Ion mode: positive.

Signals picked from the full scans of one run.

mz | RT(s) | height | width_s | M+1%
494.433 | 987 | 2.6e1 | 8 | -
715.648 | 987 | 1.7e1 | 5 | -
186.145 | 987 | 1.4e1 | 4 | -
619.389 | 987 | 1.1e1 | 6 | -
105.960 | 987 | 1.0e1 | 9 | -
146.978 | 987 | 3.5e1 | 6 | -
643.522 | 987 | 3.5e1 | 5 | -
229.131 | 987 | 3.2e1 | 9 | -
716.624 | 987 | 2.6e1 | 6 | -
587.489 | 987 | 2.5e1 | 3 | -
471.281 | 987 | 2.1e1 | 4 | -
571.556 | 987 | 1.7e1 | 5 | -
647.572 | 988 | 4.9e1 | 5 | -
635.567 | 988 | 4.2e1 | 3 | -
558.442 | 988 | 2.6e1 | 4 | -
491.397 | 988 | 1.2e1 | 5 | -
111.526 | 988 | 1.0e1 | 4 | -
610.571 | 988 | 6.2e1 | 15 | -
607.551 | 988 | 5.0e1 | 5 | -
589.494 | 988 | 4.3e1 | 10 | -
546.463 | 988 | 3.2e1 | 8 | -
441.267 | 988 | 2.8e1 | 3 | -
585.467 | 988 | 2.1e1 | 7 | -
136.026 | 988 | 1.7e1 | 20 | -
617.518 | 989 | 4.1e1 | 4 | -
532.445 | 989 | 2.6e1 | 4 | -
103.963 | 989 | 2.1e1 | 14 | -
674.595 | 989 | 6.0e1 | 10 | -
651.602 | 989 | 3.9e1 | 4 | -
665.623 | 989 | 3.3e1 | 6 | -
539.497 | 989 | 3.2e1 | 3 | -
559.457 | 989 | 2.5e1 | 11 | -
826.590 | 989 | 1.5e1 | 7 | -
603.504 | 990 | 3.8e1 | 5 | -
601.503 | 990 | 3.8e1 | 5 | -
508.441 | 990 | 3.2e1 | 3 | -
682.582 | 990 | 3.2e1 | 4 | -
549.466 | 990 | 3.2e1 | 3 | -
657.540 | 990 | 2.7e1 | 3 | -
182.188 | 990 | 2.5e1 | 3 | -
103.960 | 990 | 2.2e1 | 7 | -
504.421 | 990 | 2.2e1 | 4 | -
688.599 | 990 | 4.8e1 | 6 | -
565.504 | 990 | 4.4e1 | 13 | -
656.563 | 990 | 4.1e1 | 9 | -
561.469 | 990 | 2.5e1 | 6 | -
757.637 | 990 | 1.4e1 | 5 | -
591.515 | 991 | 5.0e1 | 13 | -
563.473 | 991 | 3.4e1 | 3 | -
584.566 | 991 | 3.2e1 | 8 | -
687.608 | 991 | 2.9e1 | 5 | -
139.990 | 991 | 2.2e1 | 4 | -
217.098 | 991 | 1.9e1 | 6 | -
509.458 | 991 | 1.5e1 | 4 | -
304.286 | 991 | 1.1e1 | 5 | -
664.607 | 991 | 5.5e1 | 6 | -
548.474 | 991 | 4.9e1 | 19 | -
645.535 | 991 | 3.7e1 | 5 | -
702.622 | 991 | 3.7e1 | 7 | -
626.605 | 991 | 3.5e1 | 3 | -
724.622 | 991 | 3.3e1 | 4 | -
505.406 | 991 | 1.7e1 | 6 | -
593.534 | 992 | 6.0e1 | 8 | -
690.633 | 992 | 4.4e1 | 8 | -
441.273 | 992 | 3.9e1 | 5 | -
512.479 | 992 | 3.5e1 | 5 | -
686.595 | 992 | 2.9e1 | 5 | -
472.461 | 992 | 1.3e1 | 7 | -
927.166 | 992 | 1.3e1 | 6 | -
136.021 | 992 | 1.2e1 | 8 | -
613.491 | 992 | 4.1e1 | 5 | -
102.133 | 992 | 3.8e1 | 21 | -
684.574 | 992 | 3.3e1 | 5 | -
670.567 | 992 | 3.3e1 | 5 | -
641.524 | 992 | 2.9e1 | 4 | -
571.454 | 992 | 2.6e1 | 3 | -
498.454 | 992 | 2.5e1 | 4 | -
480.430 | 992 | 1.5e1 | 7 | -
597.449 | 992 | 1.4e1 | 3 | -
393.282 | 992 | 1.2e1 | 3 | -
770.663 | 992 | 1.1e1 | 5 | -
663.571 | 993 | 4.0e1 | 4 | -
600.503 | 993 | 3.2e1 | 3 | -
611.567 | 993 | 3.0e1 | 4 | -
697.585 | 993 | 3.0e1 | 4 | -
397.265 | 993 | 1.3e1 | 4 | -
359.223 | 993 | 1.3e1 | 4 | -
602.516 | 993 | 5.1e1 | 6 | -
649.570 | 993 | 4.5e1 | 6 | -
560.477 | 993 | 4.5e1 | 8 | -
575.485 | 993 | 3.5e1 | 9 | -
711.617 | 993 | 1.8e1 | 7 | -
485.318 | 993 | 1.5e1 | 3 | -
609.570 | 994 | 4.1e1 | 4 | -
642.541 | 994 | 3.6e1 | 7 | -
492.404 | 994 | 1.7e1 | 4 | -
769.639 | 994 | 1.6e1 | 3 | -
226.946 | 994 | 5.3e1 | 11 | -
627.512 | 994 | 3.0e1 | 7 | -
570.435 | 994 | 2.5e1 | 5 | -
742.652 | 994 | 1.6e1 | 6 | -
362.906 | 994 | 1.5e1 | 5 | -
273.157 | 995 | 3.8e1 | 11 | -
546.451 | 995 | 3.1e1 | 3 | -
736.647 | 995 | 2.2e1 | 5 | -
518.441 | 995 | 1.6e1 | 5 | -
497.455 | 995 | 1.2e1 | 6 | -
607.541 | 995 | 5.5e1 | 11 | -
662.592 | 995 | 5.3e1 | 8 | -
617.514 | 995 | 3.8e1 | 5 | -
698.588 | 995 | 2.9e1 | 8 | -
762.669 | 995 | 2.7e1 | 4 | -
541.514 | 995 | 2.2e1 | 18 | -
524.477 | 996 | 5.3e1 | 8 | 52
265.950 | 996 | 5.1e1 | 6 | -
651.588 | 996 | 4.7e1 | 3 | -
534.451 | 996 | 3.4e1 | 8 | -
528.507 | 996 | 1.9e1 | 6 | -
676.612 | 996 | 6.0e1 | 13 | -
588.504 | 996 | 5.2e1 | 4 | -
146.983 | 996 | 4.1e1 | 15 | -
675.600 | 996 | 3.6e1 | 8 | -
587.479 | 996 | 3.6e1 | 9 | -
562.478 | 997 | 5.6e1 | 4 | -
625.598 | 997 | 2.5e1 | 4 | -
427.278 | 997 | 1.8e1 | 3 | -
683.546 | 997 | 1.6e1 | 3 | -
157.084 | 997 | 7.2e0 | 4 | -
105.957 | 997 | 7.1e0 | 3 | -
552.507 | 997 | 5.9e1 | 5 | -
656.550 | 997 | 3.2e1 | 3 | -
573.456 | 997 | 3.0e1 | 12 | -
514.492 | 997 | 2.1e1 | 3 | -
612.485 | 997 | 2.1e1 | 4 | -
761.621 | 997 | 1.7e1 | 6 | -
326.851 | 997 | 1.0e1 | 5 | -
715.646 | 998 | 1.8e1 | 6 | -
556.418 | 998 | 1.7e1 | 7 | -
365.877 | 998 | 9.1e0 | 5 | -
666.604 | 999 | 4.5e1 | 4 | -
129.990 | 999 | 3.7e1 | 7 | -
643.533 | 999 | 3.2e1 | 6 | -
506.424 | 999 | 3.0e1 | 6 | -
671.579 | 999 | 2.8e1 | 4 | -
103.961 | 999 | 2.1e1 | 4 | -
495.439 | 999 | 1.7e1 | 6 | -
171.145 | 999 | 1.3e1 | 7 | -
569.411 | 999 | 1.2e1 | 6 | -
472.446 | 999 | 1.1e1 | 4 | -
537.865 | 999 | 9.1e0 | 4 | -
558.465 | 999 | 2.5e1 | 5 | -
700.622 | 999 | 2.3e1 | 6 | -
532.441 | 999 | 2.1e1 | 5 | -
484.457 | 999 | 1.6e1 | 4 | -
167.033 | 1000 | 5.4e1 | 3 | -
672.577 | 1000 | 4.6e1 | 11 | -
805.481 | 1000 | 4.4e1 | 2 | -
734.666 | 1000 | 3.6e1 | 7 | -
526.491 | 1000 | 3.5e1 | 4 | -
705.646 | 1000 | 2.4e1 | 4 | -
624.581 | 1000 | 5.4e1 | 5 | -
686.593 | 1000 | 4.8e1 | 3 | -
690.627 | 1000 | 4.2e1 | 4 | -
631.545 | 1000 | 4.1e1 | 5 | -
520.448 | 1000 | 3.0e1 | 4 | -
496.460 | 1000 | 2.4e1 | 6 | -
102.098 | 1000 | 1.7e1 | 3 | -
509.466 | 1000 | 1.7e1 | 5 | -
611.145 | 1000 | 1.2e1 | 4 | -
702.621 | 1001 | 3.9e1 | 4 | -
784.513 | 1001 | 3.0e1 | 5 | -
229.129 | 1001 | 2.9e1 | 5 | -
624.594 | 1001 | 5.4e1 | 5 | -
605.523 | 1001 | 5.3e1 | 7 | -
658.568 | 1001 | 5.1e1 | 4 | -
688.612 | 1001 | 4.5e1 | 11 | -
265.954 | 1001 | 4.3e1 | 18 | -
371.297 | 1001 | 3.7e1 | 3 | -
626.523 | 1001 | 3.7e1 | 6 | -
720.652 | 1001 | 3.2e1 | 5 | -
304.958 | 1001 | 2.5e1 | 11 | -
628.525 | 1002 | 4.6e1 | 7 | -
441.288 | 1002 | 3.1e1 | 5 | -
585.464 | 1002 | 2.5e1 | 3 | -
518.436 | 1002 | 2.0e1 | 5 | -
507.422 | 1002 | 1.7e1 | 3 | -
516.427 | 1002 | 1.3e1 | 4 | -
704.624 | 1002 | 4.9e1 | 7 | -
215.118 | 1002 | 3.1e1 | 3 | -
689.627 | 1002 | 2.7e1 | 6 | -
607.549 | 1003 | 5.3e1 | 7 | -
593.536 | 1003 | 4.7e1 | 4 | -
619.542 | 1003 | 4.2e1 | 5 | -
659.572 | 1003 | 4.1e1 | 3 | -
182.184 | 1003 | 2.5e1 | 3 | -
482.434 | 1003 | 2.1e1 | 5 | -
257.129 | 1003 | 1.2e1 | 5 | -
623.581 | 1003 | 4.2e1 | 4 | -
567.526 | 1003 | 4.1e1 | 11 | -
657.535 | 1003 | 3.6e1 | 4 | -
718.645 | 1003 | 3.4e1 | 7 | -
687.593 | 1003 | 3.0e1 | 5 | -
525.474 | 1003 | 2.1e1 | 8 | -
826.636 | 1003 | 1.5e1 | 6 | -
136.024 | 1003 | 1.5e1 | 6 | -
421.297 | 1003 | 1.3e1 | 4 | -
635.578 | 1004 | 5.6e1 | 3 | -
605.519 | 1004 | 4.9e1 | 7 | -
708.638 | 1004 | 3.7e1 | 5 | -
549.485 | 1004 | 3.2e1 | 4 | -
778.696 | 1004 | 1.8e1 | 5 | -
633.549 | 1004 | 5.0e1 | 9 | -
577.497 | 1004 | 4.3e1 | 8 | -
615.503 | 1004 | 3.3e1 | 5 | -
699.575 | 1004 | 2.5e1 | 4 | -
103.958 | 1004 | 2.4e1 | 7 | -
667.524 | 1004 | 2.3e1 | 6 | -
506.436 | 1004 | 2.0e1 | 6 | -
542.519 | 1004 | 1.8e1 | 8 | -
167.033 | 1004 | 1.1e1 | 4 | -
147.930 | 1004 | 1.1e1 | 5 | -
568.541 | 1005 | 6.1e1 | 4 | -
265.951 | 1005 | 5.9e1 | 5 | -
273.151 | 1005 | 3.8e1 | 6 | -
662.604 | 1005 | 6.2e1 | 3 | -
536.475 | 1005 | 5.0e1 | 11 | -
666.631 | 1005 | 4.7e1 | 5 | -
647.567 | 1005 | 4.4e1 | 7 | -
675.595 | 1005 | 3.6e1 | 3 | -
520.449 | 1005 | 3.3e1 | 4 | -
485.328 | 1005 | 1.9e1 | 7 | -
513.472 | 1005 | 1.3e1 | 5 | -
603.354 | 1005 | 1.1e1 | 4 | -
659.563 | 1006 | 5.0e1 | 9 | -
631.540 | 1006 | 3.7e1 | 5 | -
692.621 | 1006 | 5.6e1 | 4 | -
635.568 | 1006 | 4.6e1 | 6 | -
684.586 | 1006 | 2.8e1 | 4 | -
601.490 | 1006 | 2.8e1 | 5 | -
419.285 | 1006 | 2.0e1 | 6 | -
484.441 | 1006 | 1.9e1 | 8 | -
170.091 | 1006 | 1.8e1 | 8 | -
226.949 | 1007 | 5.8e1 | 7 | -
550.481 | 1007 | 5.8e1 | 5 | -
414.248 | 1007 | 5.5e1 | 4 | -
673.581 | 1007 | 3.4e1 | 12 | -
570.553 | 1007 | 3.2e1 | 5 | -
542.085 | 1007 | 2.8e1 | 4 | -
496.453 | 1007 | 2.8e1 | 10 | -
599.488 | 1007 | 2.6e1 | 5 | -
558.461 | 1007 | 2.1e1 | 5 | -
774.596 | 1007 | 1.7e1 | 4 | -
488.367 | 1007 | 1.2e1 | 5 | -
546.462 | 1007 | 3.4e1 | 4 | -
677.626 | 1007 | 3.4e1 | 6 | -
510.470 | 1007 | 3.2e1 | 4 | -
508.454 | 1007 | 3.1e1 | 3 | -
572.470 | 1007 | 2.9e1 | 2 | -
705.638 | 1007 | 2.9e1 | 7 | -
671.563 | 1007 | 2.8e1 | 3 | -
730.647 | 1007 | 2.7e1 | 5 | -
652.597 | 1008 | 5.6e1 | 3 | -
633.555 | 1008 | 5.4e1 | 10 | -
559.443 | 1008 | 2.9e1 | 3 | -
683.573 | 1008 | 2.9e1 | 6 | -
613.515 | 1008 | 2.9e1 | 5 | -
124.089 | 1008 | 1.2e1 | 9 | -
541.077 | 1008 | 5.9e1 | 4 | -
536.480 | 1008 | 4.7e1 | 7 | -
511.466 | 1008 | 1.8e1 | 5 | -
217.098 | 1008 | 1.5e1 | 5 | -
712.625 | 1009 | 2.0e1 | 3 | -
147.934 | 1009 | 1.8e1 | 4 | -
602.507 | 1009 | 5.9e1 | 7 | -
666.609 | 1009 | 5.8e1 | 4 | -
102.130 | 1009 | 3.0e1 | 10 | -
638.587 | 1010 | 5.7e1 | 5 | -
600.498 | 1010 | 3.9e1 | 10 | -
534.468 | 1010 | 3.7e1 | 5 | -
611.583 | 1010 | 3.6e1 | 11 | -
102.093 | 1010 | 2.5e1 | 8 | -
506.426 | 1010 | 2.1e1 | 5 | -
674.597 | 1010 | 6.0e1 | 10 | -
664.620 | 1010 | 5.8e1 | 7 | -
644.548 | 1010 | 5.4e1 | 11 | -
716.633 | 1010 | 3.1e1 | 3 | -
728.646 | 1010 | 2.7e1 | 5 | -
326.859 | 1010 | 1.2e1 | 6 | -
583.563 | 1011 | 3.2e1 | 8 | -
528.510 | 1011 | 2.7e1 | 7 | -
661.585 | 1011 | 5.4e1 | 8 | -
621.561 | 1011 | 5.2e1 | 22 | -
649.578 | 1011 | 4.8e1 | 14 | -
629.520 | 1011 | 3.9e1 | 7 | -
567.517 | 1011 | 3.7e1 | 4 | -
546.451 | 1011 | 2.5e1 | 7 | -
573.466 | 1011 | 2.5e1 | 5 | -
365.862 | 1011 | 1.5e1 | 5 | -
393.280 | 1012 | 6.1e1 | 5 | -
427.255 | 1012 | 3.6e1 | 4 | -
766.652 | 1012 | 1.7e1 | 5 | -
690.612 | 1012 | 5.8e1 | 4 | -
579.517 | 1012 | 4.9e1 | 6 | -
702.616 | 1012 | 4.7e1 | 8 | -
158.964 | 1012 | 4.5e1 | 32 | -
539.485 | 1012 | 3.1e1 | 8 | -
712.617 | 1012 | 3.0e1 | 3 | -
521.446 | 1012 | 2.3e1 | 6 | -
763.638 | 1012 | 1.9e1 | 5 | -
538.492 | 1013 | 6.0e1 | 6 | -
694.618 | 1013 | 5.0e1 | 5 | -
645.559 | 1013 | 4.7e1 | 7 | -
720.649 | 1013 | 4.3e1 | 5 | -
359.223 | 1013 | 1.3e1 | 2 | -
595.548 | 1013 | 6.0e1 | 15 | -
647.571 | 1013 | 5.8e1 | 10 | -
616.524 | 1013 | 5.8e1 | 21 | -
678.618 | 1013 | 5.4e1 | 7 | -
609.562 | 1013 | 5.0e1 | 6 | -
600.489 | 1013 | 3.2e1 | 4 | -
728.631 | 1013 | 2.8e1 | 6 | -
639.598 | 1013 | 2.6e1 | 3 | -
401.910 | 1013 | 2.1e1 | 8 | -
484.458 | 1013 | 1.7e1 | 7 | -
111.020 | 1013 | 1.0e1 | 4 | -
601.494 | 1014 | 3.7e1 | 10 | -
586.490 | 1014 | 3.4e1 | 7 | -
544.447 | 1014 | 2.2e1 | 6 | -
392.274 | 1014 | 2.0e1 | 4 | -
443.307 | 1014 | 1.8e1 | 5 | -
469.883 | 1014 | 1.7e1 | 4 | -
170.095 | 1014 | 1.2e1 | 5 | -
603.514 | 1014 | 4.9e1 | 7 | -
526.493 | 1014 | 4.7e1 | 20 | 39
129.990 | 1014 | 4.3e1 | 18 | -
710.615 | 1014 | 3.2e1 | 5 | -
724.627 | 1014 | 2.8e1 | 7 | -
712.592 | 1014 | 2.4e1 | 5 | -
430.886 | 1014 | 2.3e1 | 5 | -
516.406 | 1014 | 1.8e1 | 3 | -
565.504 | 1015 | 4.4e1 | 14 | -
507.436 | 1015 | 1.9e1 | 5 | -
575.487 | 1015 | 3.9e1 | 4 | -
508.452 | 1015 | 3.3e1 | 13 | -
542.525 | 1015 | 2.9e1 | 5 | -
558.455 | 1015 | 2.9e1 | 6 | -
742.647 | 1015 | 2.1e1 | 3 | -
124.093 | 1015 | 1.2e1 | 3 | -
524.477 | 1016 | 5.6e1 | 14 | -
670.566 | 1016 | 4.6e1 | 7 | -
573.456 | 1016 | 3.4e1 | 6 | -
533.427 | 1016 | 1.9e1 | 4 | -
530.450 | 1016 | 1.7e1 | 4 | -
236.964 | 1016 | 1.6e1 | 5 | -
682.580 | 1016 | 4.3e1 | 5 | -
633.564 | 1016 | 4.3e1 | 3 | -
686.598 | 1016 | 3.9e1 | 6 | -
570.552 | 1016 | 3.7e1 | 6 | -
471.303 | 1016 | 2.1e1 | 4 | -
103.963 | 1016 | 2.1e1 | 19 | -
136.027 | 1016 | 1.1e1 | 5 | -
678.628 | 1017 | 5.5e1 | 4 | -
623.571 | 1017 | 5.4e1 | 5 | -
607.552 | 1017 | 5.2e1 | 6 | -
565.493 | 1017 | 4.3e1 | 5 | -
612.585 | 1017 | 3.6e1 | 5 | -
520.449 | 1017 | 3.0e1 | 5 | -
669.572 | 1017 | 3.0e1 | 4 | -
265.953 | 1017 | 6.0e1 | 7 | -
652.614 | 1017 | 5.6e1 | 7 | -
603.504 | 1017 | 4.1e1 | 4 | -
546.462 | 1017 | 3.3e1 | 6 | -
440.914 | 1017 | 1.4e1 | 8 | -
552.500 | 1018 | 6.1e1 | 3 | -
704.631 | 1018 | 4.4e1 | 5 | -
657.553 | 1018 | 4.1e1 | 4 | -
553.495 | 1018 | 3.9e1 | 3 | -
661.588 | 1018 | 3.7e1 | 5 | -
182.188 | 1018 | 2.6e1 | 13 | -
584.452 | 1018 | 2.1e1 | 6 | -
415.261 | 1018 | 1.5e1 | 4 | -
566.862 | 1018 | 1.0e1 | 4 | -
569.546 | 1018 | 2.9e1 | 4 | -
146.983 | 1018 | 2.8e1 | 12 | -
507.426 | 1018 | 2.0e1 | 3 | -
543.412 | 1018 | 1.6e1 | 4 | -
304.964 | 1019 | 2.7e1 | 4 | -
362.914 | 1019 | 2.0e1 | 3 | -
690.625 | 1019 | 4.7e1 | 3 | -
583.551 | 1019 | 2.7e1 | 6 | -
392.281 | 1019 | 2.5e1 | 4 | -
338.762 | 1020 | 5.4e1 | 2 | -
226.176 | 1020 | 4.0e1 | 3 | -
211.165 | 1020 | 2.7e1 | 3 | -
821.482 | 1020 | 2.3e1 | 10 | -
175.143 | 1020 | 2.1e1 | 3 | -
697.600 | 1020 | 4.0e1 | 5 | -
186.145 | 1020 | 2.0e1 | 8 | -
740.657 | 1020 | 1.9e1 | 4 | -
149.933 | 1020 | 1.3e1 | 8 | -
